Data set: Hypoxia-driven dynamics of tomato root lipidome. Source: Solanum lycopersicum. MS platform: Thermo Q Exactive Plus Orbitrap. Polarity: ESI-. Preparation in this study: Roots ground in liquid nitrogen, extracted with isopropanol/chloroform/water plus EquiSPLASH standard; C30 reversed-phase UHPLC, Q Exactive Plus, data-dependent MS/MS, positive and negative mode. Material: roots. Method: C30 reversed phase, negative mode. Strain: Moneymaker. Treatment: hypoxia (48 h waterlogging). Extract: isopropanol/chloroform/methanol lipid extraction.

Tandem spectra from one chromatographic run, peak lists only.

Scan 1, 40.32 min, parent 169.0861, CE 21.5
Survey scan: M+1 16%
Big peaks (> 30 %):
125.0959; 169.0862
Mid-size peaks (5–30 %):
71.0486; 79.9365; 123.1231; 153.9731; 159.1712

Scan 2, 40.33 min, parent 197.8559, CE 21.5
Big peaks (> 30 %):
197.8559
Mid-size peaks (5–30 %):
71.0397
Small peaks (≤ 5 %):
76.9885; 99.9248

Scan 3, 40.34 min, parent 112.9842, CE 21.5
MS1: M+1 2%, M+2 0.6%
Big peaks (> 30 %):
68.9942
Mid-size peaks (5–30 %):
112.9842

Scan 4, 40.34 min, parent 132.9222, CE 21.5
Big peaks (> 30 %):
115.9193
Mid-size peaks (5–30 %):
100.9321; 132.9221
Small peaks (≤ 5 %):
116.9194

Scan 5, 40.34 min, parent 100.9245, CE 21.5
Big peaks (> 30 %):
100.9246
Small peaks (≤ 5 %):
83.9290

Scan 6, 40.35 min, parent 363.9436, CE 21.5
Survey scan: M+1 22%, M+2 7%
Big peaks (> 30 %):
70.0555; 100.9322; 115.9193; 144.9223
Mid-size peaks (5–30 %):
60.0728; 106.1305; 340.8703

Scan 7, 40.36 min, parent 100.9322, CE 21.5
Big peaks (> 30 %):
99.9243; 100.9322
Mid-size peaks (5–30 %):
100.9246
Small peaks (≤ 5 %):
100.8970; 100.9642

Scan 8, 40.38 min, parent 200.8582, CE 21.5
Big peaks (> 30 %):
200.8585
Mid-size peaks (5–30 %):
99.9243

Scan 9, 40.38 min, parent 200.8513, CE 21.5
Big peaks (> 30 %):
99.9243

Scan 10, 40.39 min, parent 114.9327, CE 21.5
Big peaks (> 30 %):
99.9243; 114.9327
Mid-size peaks (5–30 %):
97.9301
Small peaks (≤ 5 %):
68.9943

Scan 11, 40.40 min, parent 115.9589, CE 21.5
Big peaks (> 30 %):
99.9243
Mid-size peaks (5–30 %):
70.4262; 115.9599

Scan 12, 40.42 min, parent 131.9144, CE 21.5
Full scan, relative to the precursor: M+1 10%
Big peaks (> 30 %):
115.9193
Mid-size peaks (5–30 %):
69.5110; 99.9246; 100.9321
Small peaks (≤ 5 %):
69.5152

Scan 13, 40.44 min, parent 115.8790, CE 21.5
Big peaks (> 30 %):
99.9243
Mid-size peaks (5–30 %):
70.8569; 115.8812

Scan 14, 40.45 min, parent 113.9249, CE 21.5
Big peaks (> 30 %):
113.9249
Mid-size peaks (5–30 %):
68.9942; 69.9976; 97.9299
Small peaks (≤ 5 %):
71.0248

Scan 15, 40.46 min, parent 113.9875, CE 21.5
Big peaks (> 30 %):
68.9943; 69.9975; 97.9300
Mid-size peaks (5–30 %):
53.0036; 75.9655; 113.9878

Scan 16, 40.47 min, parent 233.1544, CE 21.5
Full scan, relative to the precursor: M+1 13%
Big peaks (> 30 %):
233.1544
Mid-size peaks (5–30 %):
69.5593
Small peaks (≤ 5 %):
89.2525; 94.4404; 97.2653; 137.7479; 139.1609; 145.9949; 151.3683; 200.5717; 209.4716

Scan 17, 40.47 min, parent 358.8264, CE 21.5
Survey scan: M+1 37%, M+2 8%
Big peaks (> 30 %):
69.3740; 199.8505
Mid-size peaks (5–30 %):
300.7844
Small peaks (≤ 5 %):
59.5034; 96.1605; 97.2676; 152.2976; 206.5165; 343.0763

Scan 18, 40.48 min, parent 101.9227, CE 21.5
Big peaks (> 30 %):
99.9243; 101.9227

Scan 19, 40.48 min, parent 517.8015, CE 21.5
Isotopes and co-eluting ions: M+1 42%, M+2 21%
Big peaks (> 30 %):
199.8502; 200.8576; 299.7746
Mid-size peaks (5–30 %):
50.9701; 62.9148; 75.0662; 107.9770

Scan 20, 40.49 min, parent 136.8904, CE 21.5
Big peaks (> 30 %):
136.8905
Mid-size peaks (5–30 %):
93.0331
Small peaks (≤ 5 %):
51.9826; 116.9821; 130.9178

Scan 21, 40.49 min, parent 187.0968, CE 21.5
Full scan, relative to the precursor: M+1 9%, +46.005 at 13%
Big peaks (> 30 %):
125.0959; 187.0967
Mid-size peaks (5–30 %):
63.0844; 99.9243; 113.9246; 159.8931
Small peaks (≤ 5 %):
57.0133; 72.9420; 117.1274; 125.0270

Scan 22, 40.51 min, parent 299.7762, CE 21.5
Big peaks (> 30 %):
299.7763
Mid-size peaks (5–30 %):
70.5618; 199.8501
Small peaks (≤ 5 %):
57.3117; 73.4113; 95.4305; 101.7024; 149.4502; 157.5728; 209.7336

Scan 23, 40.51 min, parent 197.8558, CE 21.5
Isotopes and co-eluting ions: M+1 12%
Big peaks (> 30 %):
197.8559
Mid-size peaks (5–30 %):
70.9253; 70.9295
Small peaks (≤ 5 %):
99.9242

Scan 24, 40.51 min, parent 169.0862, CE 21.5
Big peaks (> 30 %):
125.0959; 169.0860
Mid-size peaks (5–30 %):
71.0486; 120.1542

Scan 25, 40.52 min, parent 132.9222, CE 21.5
Big peaks (> 30 %):
115.9193
Mid-size peaks (5–30 %):
100.9322; 132.9221
Small peaks (≤ 5 %):
70.9679; 116.9194

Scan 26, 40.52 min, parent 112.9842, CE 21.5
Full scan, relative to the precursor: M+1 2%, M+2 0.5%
Big peaks (> 30 %):
68.9942
Mid-size peaks (5–30 %):
112.9842

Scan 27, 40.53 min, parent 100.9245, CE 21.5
Big peaks (> 30 %):
99.9243; 100.9246; 100.9322
Small peaks (≤ 5 %):
100.9027; 100.9648

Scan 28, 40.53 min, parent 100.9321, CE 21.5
Big peaks (> 30 %):
99.9243; 100.9322
Mid-size peaks (5–30 %):
100.9246
Small peaks (≤ 5 %):
100.9668

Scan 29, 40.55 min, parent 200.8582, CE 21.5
Big peaks (> 30 %):
200.8585
Mid-size peaks (5–30 %):
99.9243

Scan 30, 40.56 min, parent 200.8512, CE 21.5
Big peaks (> 30 %):
99.9243

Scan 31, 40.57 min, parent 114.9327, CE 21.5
Big peaks (> 30 %):
99.9243; 114.9327
Mid-size peaks (5–30 %):
97.9298
Small peaks (≤ 5 %):
68.9942

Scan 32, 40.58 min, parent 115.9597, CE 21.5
Big peaks (> 30 %):
99.9243

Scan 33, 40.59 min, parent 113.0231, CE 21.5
Big peaks (> 30 %):
68.9942

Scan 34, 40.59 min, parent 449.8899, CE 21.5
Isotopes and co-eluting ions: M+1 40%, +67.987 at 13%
Big peaks (> 30 %):
200.8584
Mid-size peaks (5–30 %):
77.0857; 120.0140; 186.2338; 238.1864; 258.8999; 294.8394; 429.7659

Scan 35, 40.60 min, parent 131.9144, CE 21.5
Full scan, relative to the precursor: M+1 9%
Big peaks (> 30 %):
115.9193
Mid-size peaks (5–30 %):
99.9244; 100.9320

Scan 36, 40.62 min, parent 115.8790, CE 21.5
Big peaks (> 30 %):
99.9243
Mid-size peaks (5–30 %):
115.8815

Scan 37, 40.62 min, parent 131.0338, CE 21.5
Big peaks (> 30 %):
99.9245; 113.9249
Mid-size peaks (5–30 %):
66.9620; 71.0381; 71.0423; 77.9985; 85.0642; 87.0436; 131.0337

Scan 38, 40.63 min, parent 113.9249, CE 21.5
Big peaks (> 30 %):
113.9249
Mid-size peaks (5–30 %):
68.9943; 69.9977; 97.9298
Small peaks (≤ 5 %):
69.9145

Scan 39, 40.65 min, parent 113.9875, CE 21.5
Big peaks (> 30 %):
68.9942; 69.9975; 97.9299
Mid-size peaks (5–30 %):
90.0836

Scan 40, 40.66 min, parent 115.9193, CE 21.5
Big peaks (> 30 %):
115.9194
Mid-size peaks (5–30 %):
99.9243
Small peaks (≤ 5 %):
70.6494
